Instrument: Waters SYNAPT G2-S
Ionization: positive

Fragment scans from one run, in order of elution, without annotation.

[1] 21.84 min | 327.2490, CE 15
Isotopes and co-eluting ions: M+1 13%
111.007   500; 139.124   606; 169.056   422; 183.078   379; 192.941   1000; 193.946   712; 206.260   803; 273.997   615; 276.077   364; 283.833   409; 300.015   379; 313.020   773; 315.326   348; 322.321   348

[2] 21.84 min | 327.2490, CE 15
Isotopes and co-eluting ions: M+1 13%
145.084   246; 152.061   815; 159.857   1000; 200.959   261; 215.026   431; 268.261   292; 278.024   292; 285.797   277

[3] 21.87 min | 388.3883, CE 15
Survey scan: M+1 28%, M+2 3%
53.921   108; 91.053   85; 112.894   83; 149.023   74; 239.924   76; 256.034   68; 263.103   74; 264.992   78; 293.351   70; 296.333   214; 303.303   89; 325.350   114; 377.879   108; 388.388   1000

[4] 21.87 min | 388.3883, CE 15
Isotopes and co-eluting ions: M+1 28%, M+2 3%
51.907   50; 91.053   185; 194.080   34; 277.125   34; 283.260   34; 296.315   34; 296.330   241; 297.338   54; 304.291   40; 331.717   47; 333.909   36; 353.037   34; 360.772   88; 388.389   1000

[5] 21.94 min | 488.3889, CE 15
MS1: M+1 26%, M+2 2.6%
57.069   54; 58.024   59; 81.101   55; 127.109   165; 142.955   70; 241.974   64; 286.230   59; 304.226   51; 327.249   1000; 328.253   295; 393.788   49; 426.983   50; 432.086   64; 456.077   54

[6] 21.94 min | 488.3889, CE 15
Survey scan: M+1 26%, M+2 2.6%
127.109   94; 190.999   32; 207.102   36; 209.786   32; 212.826   38; 327.249   1000; 328.242   51; 328.252   227; 375.004   39; 380.110   41; 420.188   66; 438.737   62; 440.283   35; 483.439   42

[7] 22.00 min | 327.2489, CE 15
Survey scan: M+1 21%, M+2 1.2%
78.101   750; 99.877   747; 109.085   659; 146.066   659; 147.939   750; 154.200   772; 163.187   841; 195.071   705; 220.921   841; 226.070   818; 239.277   614; 257.096   818; 286.947   1000; 325.067   1000

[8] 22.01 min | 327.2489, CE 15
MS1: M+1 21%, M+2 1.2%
74.097   944; 109.100   1000; 127.055   472; 145.889   353; 151.056   434; 152.061   413; 153.069   359; 164.959   359; 202.113   359; 205.196   433; 226.072   434; 301.303   736; 313.247   377; 327.252   623

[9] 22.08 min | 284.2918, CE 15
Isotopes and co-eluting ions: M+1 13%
67.089   75; 71.049   77; 109.932   63; 121.099   68; 131.079   60; 138.927   53; 151.031   60; 156.090   60; 159.156   70; 187.217   75; 229.961   55; 236.134   58; 255.311   164; 284.292   1000

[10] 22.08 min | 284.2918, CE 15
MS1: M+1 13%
100.073   43; 130.123   83; 143.086   45; 170.163   36; 227.175   81; 241.069   38; 271.726   30; 284.293   1000

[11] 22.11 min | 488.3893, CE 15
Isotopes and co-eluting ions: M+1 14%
57.069   54; 105.070   51; 135.082   55; 145.101   51; 314.232   43; 327.250   1000; 327.891   69; 328.252   278; 330.263   100; 376.001   58; 408.788   49; 417.427   43; 441.200   54; 448.741   55

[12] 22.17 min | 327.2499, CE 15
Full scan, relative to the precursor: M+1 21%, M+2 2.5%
82.083   830; 118.145   717; 151.050   585; 153.070   641; 165.807   1000; 192.216   754; 207.008   566; 215.023   830; 233.942   547; 244.225   585; 275.297   623; 290.143   717; 293.101   924; 297.209   566

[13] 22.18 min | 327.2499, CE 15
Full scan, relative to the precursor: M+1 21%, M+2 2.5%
129.066   445; 152.059   469; 153.069   445; 157.062   727; 168.057   1000; 187.153   703; 215.024   536; 229.100   398; 233.030   375; 234.036   445; 253.051   445; 293.326   445; 310.962   914; 313.033   539

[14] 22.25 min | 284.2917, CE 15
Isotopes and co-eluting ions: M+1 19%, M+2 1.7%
56.908   5; 56.957   5; 102.090   8; 118.070   6; 130.120   5; 177.146   7; 208.800   6; 227.885   7; 257.220   6; 260.077   8; 273.824   13; 284.292   1000

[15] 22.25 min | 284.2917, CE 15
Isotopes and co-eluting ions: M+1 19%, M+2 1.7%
83.928   8; 97.985   7; 115.016   5; 115.054   6; 116.107   23; 180.086   6; 183.025   7; 184.034   14; 187.083   6; 203.949   6; 284.292   1000

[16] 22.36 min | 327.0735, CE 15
64.003   249; 104.093   249; 152.059   1000; 167.053   219; 168.054   420; 215.025   419; 235.757   243; 242.302   231; 257.288   290; 282.885   225; 290.269   385; 316.737   231; 317.126   219; 327.077   314

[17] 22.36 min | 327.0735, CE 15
74.095   613; 138.833   426; 152.061   511; 154.072   489; 168.057   404; 187.809   447; 200.088   511; 212.221   617; 215.019   809; 216.027   873; 240.106   830; 260.275   1000; 261.287   426; 327.077   447

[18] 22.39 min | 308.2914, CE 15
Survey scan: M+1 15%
81.070   300; 83.088   343; 93.069   443; 97.098   300; 128.106   471; 156.136   343; 169.811   614; 221.155   371; 227.222   529; 265.804   371; 274.066   486; 280.837   400; 304.819   271; 308.291   1000

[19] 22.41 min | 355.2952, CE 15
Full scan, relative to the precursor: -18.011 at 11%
77.931   559; 81.070   428; 107.972   649; 119.023   480; 135.117   480; 150.148   935; 157.088   584; 160.122   480; 164.031   506; 185.128   624; 229.196   442; 246.289   506; 297.257   1000; 355.292   532

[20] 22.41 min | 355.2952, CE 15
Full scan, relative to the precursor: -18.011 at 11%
80.044   638; 103.054   899; 107.085   841; 117.072   667; 118.124   957; 145.047   957; 145.098   667; 159.114   561; 159.118   1000; 161.135   853; 185.131   754; 190.112   783; 225.161   667; 338.333   580

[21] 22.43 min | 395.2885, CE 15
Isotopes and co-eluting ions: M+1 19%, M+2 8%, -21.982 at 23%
52.930   353; 85.031   312; 93.069   254; 127.928   392; 173.090   402; 186.814   284; 232.269   392; 249.730   265; 266.722   245; 306.949   235; 329.780   274; 343.682   373; 388.170   353; 395.290   1000

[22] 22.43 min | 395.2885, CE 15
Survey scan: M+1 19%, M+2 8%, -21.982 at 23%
180.223   200; 195.994   519; 201.869   291; 341.097   333; 375.390   186; 377.278   213; 395.287   1000; 395.294   704

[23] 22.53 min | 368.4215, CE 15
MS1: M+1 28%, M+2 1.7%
103.871   38; 117.913   37; 143.109   37; 149.889   48; 163.109   41; 207.051   61; 208.951   46; 285.255   37; 288.205   50; 290.359   39; 335.294   41; 348.201   38; 351.387   43; 368.422   1000

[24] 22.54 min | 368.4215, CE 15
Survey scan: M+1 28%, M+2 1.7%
93.061   24; 96.874   43; 150.999   40; 152.049   31; 168.819   32; 174.942   59; 226.739   80; 240.226   33; 268.068   22; 271.953   18; 345.053   36; 354.260   20; 359.795   20; 368.421   1000

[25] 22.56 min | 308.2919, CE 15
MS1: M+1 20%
57.979   495; 60.049   759; 94.891   495; 96.946   638; 105.068   569; 121.958   1000; 142.891   776; 153.853   517; 160.819   535; 173.804   552; 208.885   448; 245.129   1000; 266.956   431; 278.334   396

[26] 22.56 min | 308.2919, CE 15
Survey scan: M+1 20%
79.056   309; 91.055   1000; 92.058   636; 98.088   364; 100.074   379; 114.088   382; 127.896   545; 169.962   509; 178.074   709; 199.087   455; 207.986   400; 266.085   709; 268.293   873; 308.292   727

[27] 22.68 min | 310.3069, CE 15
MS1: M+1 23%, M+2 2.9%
100.119   208; 128.106   279; 130.059   272; 154.896   229; 200.109   186; 200.255   201; 208.101   179; 253.096   201; 267.081   172; 284.851   172; 290.755   251; 295.157   265; 305.863   215; 310.306   1000

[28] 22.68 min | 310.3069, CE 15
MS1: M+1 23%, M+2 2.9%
53.949   61; 88.929   72; 116.916   125; 139.146   99; 147.116   80; 163.144   64; 197.152   76; 200.093   186; 224.905   83; 242.900   61; 255.248   80; 305.224   83; 310.306   1000

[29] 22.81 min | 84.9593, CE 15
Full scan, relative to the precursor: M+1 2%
57.034   882; 59.919   882; 64.947   882; 70.920   824; 73.957   1000

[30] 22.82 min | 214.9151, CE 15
66.095   304; 72.087   304; 73.931   337; 84.904   188; 94.901   257; 96.052   234; 127.158   238; 134.926   257; 135.925   287; 157.175   1000; 180.136   257; 181.909   267; 186.196   178; 213.162   248

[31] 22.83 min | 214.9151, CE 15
80.005   310; 130.892   342; 160.100   471; 172.108   287; 205.189   1000

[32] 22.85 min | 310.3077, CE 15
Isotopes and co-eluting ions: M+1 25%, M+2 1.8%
69.077   260; 109.947   219; 110.018   219; 112.924   250; 114.090   240; 128.104   271; 162.970   208; 177.055   427; 188.090   219; 188.876   510; 213.869   229; 229.889   458; 240.100   229; 310.311   1000

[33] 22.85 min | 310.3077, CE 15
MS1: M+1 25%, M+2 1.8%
84.960   425; 117.925   542; 128.108   660; 154.063   455; 158.891   249; 168.792   323; 196.867   220; 199.188   323; 229.889   220; 230.008   440; 250.962   367; 274.276   499; 310.304   1000; 310.312   554
